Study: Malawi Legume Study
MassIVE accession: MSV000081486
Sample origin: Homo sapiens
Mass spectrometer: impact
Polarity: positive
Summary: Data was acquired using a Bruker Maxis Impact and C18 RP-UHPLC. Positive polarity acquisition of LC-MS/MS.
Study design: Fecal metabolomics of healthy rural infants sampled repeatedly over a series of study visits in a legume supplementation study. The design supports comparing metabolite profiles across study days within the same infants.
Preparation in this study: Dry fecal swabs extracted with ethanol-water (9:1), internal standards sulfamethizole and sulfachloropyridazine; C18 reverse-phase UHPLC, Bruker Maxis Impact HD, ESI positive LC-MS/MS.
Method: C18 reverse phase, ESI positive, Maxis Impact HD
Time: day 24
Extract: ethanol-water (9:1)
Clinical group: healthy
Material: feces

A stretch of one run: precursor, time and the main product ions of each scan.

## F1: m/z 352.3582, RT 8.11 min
M/Z	Relative intensity [%]
352.357	100.00
331.305	26.17
79.028	16.09
88.115	16.09
195.092	11.67
313.304	11.04
93.041	10.41
276.893	10.41
127.095	9.78
315.907	9.78
350.072	9.47
135.109	9.15
142.092	8.83
131.094	8.51
85.109	8.20
147.083	7.89
226.210	7.89
114.097	7.57
291.147	7.57
115.081	7.26
186.069	7.26
212.037	7.26

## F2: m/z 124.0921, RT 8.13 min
M/Z	Relative intensity [%]
124.090	100.00
115.945	6.88
116.976	5.74
101.954	4.30
119.963	4.16
83.069	3.01
107.067	2.87
100.958	2.73

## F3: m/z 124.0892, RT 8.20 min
M/Z	Relative intensity [%]
124.091	100.00
83.066	3.41

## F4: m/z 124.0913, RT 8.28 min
M/Z	Relative intensity [%]
124.090	100.00
106.078	3.30
107.062	2.20
83.064	2.00

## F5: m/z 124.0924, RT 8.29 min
M/Z	Relative intensity [%]
124.092	100.00
83.067	3.63
79.060	3.37
115.971	2.29

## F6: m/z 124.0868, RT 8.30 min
M/Z	Relative intensity [%]
124.090	100.00
83.064	4.34

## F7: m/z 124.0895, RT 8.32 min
M/Z	Relative intensity [%]
124.091	100.00
123.096	11.23
123.967	3.74
124.033	1.59

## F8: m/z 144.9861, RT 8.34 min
M/Z	Relative intensity [%]
121.969	100.00
144.984	13.17
123.959	10.66
135.997	8.78
104.048	7.84
125.960	5.33

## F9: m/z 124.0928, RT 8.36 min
M/Z	Relative intensity [%]
124.091	100.00
83.067	4.81
109.055	2.06
121.078	1.72
86.075	1.63
84.061	1.46
107.064	1.37

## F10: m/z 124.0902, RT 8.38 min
M/Z	Relative intensity [%]
124.091	100.00
83.071	2.01
102.014	1.66
107.087	1.00
107.066	0.80

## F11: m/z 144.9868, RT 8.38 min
M/Z	Relative intensity [%]
121.971	100.00
144.986	17.75
131.964	10.34
123.970	6.07
122.973	5.17

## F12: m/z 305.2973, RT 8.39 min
M/Z	Relative intensity [%]
305.297	100.00
123.096	11.12
163.956	4.38
124.101	2.92
178.148	2.81
161.058	2.70
151.085	2.36
122.082	2.25
234.014	2.25
210.097	2.13
91.062	2.02
251.910	2.02
261.167	1.91
287.054	1.80

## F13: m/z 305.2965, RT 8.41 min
M/Z	Relative intensity [%]
305.297	100.00
123.093	11.74
80.952	5.22
92.983	4.20
94.071	4.06
163.908	4.06
149.112	3.91
182.075	3.62
181.924	3.19
104.015	3.04
209.903	3.04
218.878	2.90
233.206	2.75
124.098	2.61
290.275	2.32

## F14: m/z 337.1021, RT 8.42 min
M/Z	Relative intensity [%]
337.106	100.00
84.097	7.15
75.051	5.51
184.172	4.95
236.885	4.95
302.185	4.77
150.978	4.59
185.176	4.40
308.203	4.40
121.088	4.22
170.144	4.22
133.082	4.04
197.137	3.85
295.086	3.85
112.120	3.49
180.924	3.49
323.313	3.12
317.290	2.94

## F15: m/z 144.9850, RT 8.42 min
M/Z	Relative intensity [%]
121.969	100.00
144.985	30.05
131.967	12.88
108.950	7.57
104.049	7.07
116.979	6.57
123.969	5.81
128.077	5.55
80.946	5.30
135.978	4.80

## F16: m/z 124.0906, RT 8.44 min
M/Z	Relative intensity [%]
124.090	100.00
83.067	3.29

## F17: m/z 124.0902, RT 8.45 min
M/Z	Relative intensity [%]
124.091	100.00
115.968	2.37
119.115	1.53
84.053	1.44
83.064	1.10
107.062	0.89

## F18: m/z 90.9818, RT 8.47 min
M/Z	Relative intensity [%]
88.009	100.00

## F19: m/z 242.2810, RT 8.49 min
M/Z	Relative intensity [%]
225.039	100.00
182.898	75.84
184.890	75.84
180.177	72.40
115.967	55.17

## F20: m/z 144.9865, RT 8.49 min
M/Z	Relative intensity [%]
121.971	100.00
144.983	24.02
104.057	8.13
131.965	7.95
103.959	3.71

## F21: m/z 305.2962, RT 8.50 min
M/Z	Relative intensity [%]
305.293	100.00
123.099	16.13
80.954	15.67
290.275	13.37
122.092	7.84
154.974	7.84
180.139	5.30
194.982	5.07
138.905	4.61
191.146	3.92
137.103	3.69

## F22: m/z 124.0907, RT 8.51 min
M/Z	Relative intensity [%]
124.091	100.00
115.967	2.45
84.049	1.14
103.956	0.94
82.070	0.73

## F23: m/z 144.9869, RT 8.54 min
M/Z	Relative intensity [%]
121.970	100.00
144.985	35.06
131.967	17.90
123.969	5.68
117.968	3.22
104.048	3.00
127.982	2.89
117.113	2.14
122.976	2.14

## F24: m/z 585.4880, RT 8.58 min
M/Z	Relative intensity [%]
585.484	100.00
583.425	11.11
286.988	10.33
482.770	9.30
80.954	8.78
239.120	8.27
299.121	8.27
184.894	7.75
346.787	7.75
583.307	7.50
320.166	6.98
401.314	6.98
583.540	6.98
311.154	6.72
342.226	6.72
299.098	6.46
547.638	6.46
158.963	5.94
346.760	5.94
446.706	5.94
319.063	5.69
238.050	5.43

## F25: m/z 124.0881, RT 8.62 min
M/Z	Relative intensity [%]
124.090	100.00
83.066	1.92
84.053	1.24
102.962	1.14
122.057	0.89

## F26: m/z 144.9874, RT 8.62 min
M/Z	Relative intensity [%]
121.969	100.00
144.986	21.30
131.963	17.72
121.942	2.80
123.969	2.80
102.070	2.64
117.968	2.64
122.961	2.49

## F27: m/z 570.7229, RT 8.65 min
M/Z	Relative intensity [%]
570.722	100.00
568.566	26.76
300.286	15.91
282.277	10.35
400.731	10.35
418.798	8.84
567.406	8.84
184.893	7.32
237.003	7.07
296.230	6.82
491.055	6.57
276.268	6.31
545.355	6.31
284.291	5.81
568.421	5.81
97.102	5.55
263.255	5.55
302.298	5.55
396.912	5.55
446.213	5.55
117.096	5.30
233.179	5.30

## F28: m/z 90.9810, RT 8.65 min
M/Z	Relative intensity [%]
80.005	100.00
88.010	88.87

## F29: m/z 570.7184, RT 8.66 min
M/Z	Relative intensity [%]
570.718	100.00
568.569	18.90
117.094	13.85
567.429	11.33
344.788	9.83
81.038	8.31
451.245	7.31
95.089	7.06
200.921	7.06
485.246	6.80
532.812	6.80
244.186	6.30
282.283	6.30
331.684	6.30
568.296	6.30
475.368	6.05
217.103	5.79
211.024	5.54
327.163	5.54
184.887	5.04
208.909	5.04
267.257	5.04

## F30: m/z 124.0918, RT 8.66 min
M/Z	Relative intensity [%]
124.090	100.00
83.067	4.71
115.967	1.63
120.973	1.46
84.047	1.35
84.948	1.18
107.057	1.01
112.953	0.90

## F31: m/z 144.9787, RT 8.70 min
M/Z	Relative intensity [%]
121.970	100.00
131.964	11.76
123.968	7.13
117.963	4.16
118.068	2.61
121.938	2.61
122.972	2.02

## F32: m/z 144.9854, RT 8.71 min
M/Z	Relative intensity [%]
121.970	100.00
144.986	43.90
131.963	11.74
85.042	5.19
103.962	3.72

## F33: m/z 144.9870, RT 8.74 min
M/Z	Relative intensity [%]
121.970	100.00
144.985	24.21
131.965	13.77
129.036	3.42
119.979	2.52
123.974	2.34
123.955	1.80
133.955	1.80
116.976	1.53

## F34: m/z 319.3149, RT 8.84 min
M/Z	Relative intensity [%]
319.312	100.00
123.095	12.14
304.293	4.94
184.891	4.34
80.954	3.03
184.986	2.86
101.064	2.34
149.114	2.08
250.885	2.08
307.364	2.08
213.112	1.73

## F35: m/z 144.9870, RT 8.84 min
M/Z	Relative intensity [%]
121.970	100.00
144.986	27.15
131.965	16.58
122.973	2.78
123.968	2.67

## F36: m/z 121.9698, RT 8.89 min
M/Z	Relative intensity [%]
121.970	100.00
82.068	23.58

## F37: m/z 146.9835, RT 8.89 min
M/Z	Relative intensity [%]
123.970	100.00
146.986	18.10
133.963	7.62
124.974	4.74
122.967	3.38
103.960	3.05
122.950	2.88

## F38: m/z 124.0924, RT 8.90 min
M/Z	Relative intensity [%]
124.091	100.00
83.067	2.70
115.967	1.35
84.062	1.14
98.968	0.93
82.070	0.83

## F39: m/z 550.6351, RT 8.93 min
M/Z	Relative intensity [%]
550.630	100.00
298.346	11.55
283.266	5.33
184.902	4.33
547.391	4.33
149.132	3.67
212.039	3.33
548.578	3.33
430.131	3.22
90.982	3.11
481.226	3.11
82.948	3.00
242.898	3.00
269.263	2.89
529.534	2.89
125.099	2.67
140.069	2.67
370.779	2.67
216.931	2.56
240.968	2.33
265.275	2.33
315.150	2.33

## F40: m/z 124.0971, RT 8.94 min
M/Z	Relative intensity [%]
83.064	100.00

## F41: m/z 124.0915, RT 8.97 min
M/Z	Relative intensity [%]
124.090	100.00
83.067	1.59
111.020	0.94
84.054	0.85
115.942	0.68

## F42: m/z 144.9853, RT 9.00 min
M/Z	Relative intensity [%]
121.970	100.00
144.986	14.15
131.965	11.41
117.982	3.00
123.977	1.53
123.961	1.47
133.968	1.47
117.960	1.40
122.976	1.33

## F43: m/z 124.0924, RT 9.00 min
M/Z	Relative intensity [%]
124.091	100.00
84.051	1.05
115.967	1.00

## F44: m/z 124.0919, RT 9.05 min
M/Z	Relative intensity [%]
124.091	100.00
85.079	1.59
106.078	1.42
83.063	1.02

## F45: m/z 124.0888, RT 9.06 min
M/Z	Relative intensity [%]
124.090	100.00
83.066	4.14
96.877	1.67
121.976	1.57
116.973	1.43
115.966	1.14

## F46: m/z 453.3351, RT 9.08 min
M/Z	Relative intensity [%]
187.038	100.00
216.922	39.17
184.901	23.03
284.816	20.27
158.970	19.81
80.952	19.36
269.877	16.59
218.925	15.21
91.985	13.82
451.241	12.90
451.329	12.90
205.044	11.52
186.919	11.06
285.783	11.06
90.983	10.13
214.804	9.68
436.400	9.68
451.118	9.68
184.134	9.22
188.044	9.22
222.039	9.22
337.076	9.22

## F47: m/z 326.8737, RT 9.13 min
M/Z	Relative intensity [%]
90.982	100.00
158.968	49.46
190.902	17.03
283.156	10.54
303.926	10.27
137.086	8.65
220.836	8.65
198.994	7.30
261.900	7.30
279.909	7.30
257.009	7.03
323.844	7.03
197.090	6.76
91.986	6.22
279.970	6.22
153.123	5.94
243.854	5.94
184.894	5.68
267.267	5.68
194.876	5.40
149.090	4.86
215.896	4.86

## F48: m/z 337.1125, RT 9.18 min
M/Z	Relative intensity [%]
90.983	100.00
293.132	61.67
146.915	55.28
335.306	53.17
149.059	51.06
296.162	48.92
172.982	46.78
188.144	42.53
184.890	40.42

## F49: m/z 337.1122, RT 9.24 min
M/Z	Relative intensity [%]
335.308	100.00
188.107	84.21
144.923	68.41
154.119	60.52
210.085	57.90
135.008	55.27
218.912	52.62
321.312	44.73
335.128	44.73
185.022	42.10
190.909	42.10

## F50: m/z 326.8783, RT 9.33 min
M/Z	Relative intensity [%]
90.984	100.00
158.967	55.47
243.899	17.60
190.907	12.95
286.310	11.30
279.905	10.96
90.963	9.97
113.063	9.97
213.017	9.30
135.003	8.31
197.094	8.31
283.149	7.64
231.895	6.98
281.900	6.65
133.105	6.31
176.978	5.98
233.899	5.98
253.959	5.98
284.993	5.98
253.905	5.65
304.993	5.32
325.123	5.32

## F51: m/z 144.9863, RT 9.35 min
M/Z	Relative intensity [%]
121.970	100.00
144.986	24.37
131.966	15.71
122.975	6.52
123.969	4.04
100.116	1.56
118.969	1.44

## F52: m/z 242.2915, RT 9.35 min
M/Z	Relative intensity [%]
107.972	100.00
184.879	54.54
176.068	52.27
185.084	50.00
209.106	47.73

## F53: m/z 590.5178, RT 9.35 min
M/Z	Relative intensity [%]
587.547	100.00
587.498	98.72
590.525	88.77
588.558	31.84
588.509	25.68
311.299	23.54
587.438	18.72
320.865	16.58
352.813	15.25
258.889	14.44
252.874	12.84
293.281	12.04
264.288	10.97
422.785	9.63
83.092	9.10
358.938	8.83
365.320	8.83
336.352	8.56
80.950	8.29
516.765	8.29
226.954	8.02
430.819	7.49

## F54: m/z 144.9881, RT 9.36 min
M/Z	Relative intensity [%]
121.970	100.00
144.985	32.89
131.965	14.65
123.969	4.81
117.984	4.42
122.972	2.35
85.059	2.01
122.950	1.79
118.089	1.45
127.979	1.45

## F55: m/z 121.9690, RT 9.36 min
M/Z	Relative intensity [%]
121.970	100.00
105.075	22.19

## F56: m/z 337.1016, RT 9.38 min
M/Z	Relative intensity [%]
337.106	100.00
121.101	7.76
184.891	7.08
297.150	6.16
229.038	5.71
335.221	5.71
165.091	5.48
335.149	4.79
209.041	4.34
133.984	4.11
255.073	3.88
263.054	3.65

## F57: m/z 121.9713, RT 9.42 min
M/Z	Relative intensity [%]
121.971	100.00
95.087	7.28

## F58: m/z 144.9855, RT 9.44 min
M/Z	Relative intensity [%]
121.970	100.00
144.986	28.66
131.965	10.16
123.966	8.59
122.975	2.70
117.984	1.67
133.963	1.62
102.961	1.18

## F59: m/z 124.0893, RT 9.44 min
M/Z	Relative intensity [%]
124.090	100.00
82.071	1.28
83.062	1.28
116.977	0.92

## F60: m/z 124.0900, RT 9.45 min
M/Z	Relative intensity [%]
124.091	100.00
83.066	1.40

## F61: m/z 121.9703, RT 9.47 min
M/Z	Relative intensity [%]
121.970	100.00
94.072	5.52

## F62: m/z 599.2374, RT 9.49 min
M/Z	Relative intensity [%]
184.893	100.00
146.917	85.60
232.913	84.18
162.909	54.69
597.399	41.72
230.239	25.90
185.893	23.02
495.312	22.30
549.253	22.30
596.362	21.58
230.914	20.86
162.863	20.14
164.927	20.14
243.070	20.14
291.214	20.14
90.985	19.42
531.254	19.42
555.329	19.42
532.258	18.70
510.967	17.98
597.462	17.98
112.021	17.26

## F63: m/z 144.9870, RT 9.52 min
M/Z	Relative intensity [%]
121.970	100.00
144.985	20.61
131.967	11.99
123.968	5.88
133.964	3.01
103.961	1.96
122.971	1.82
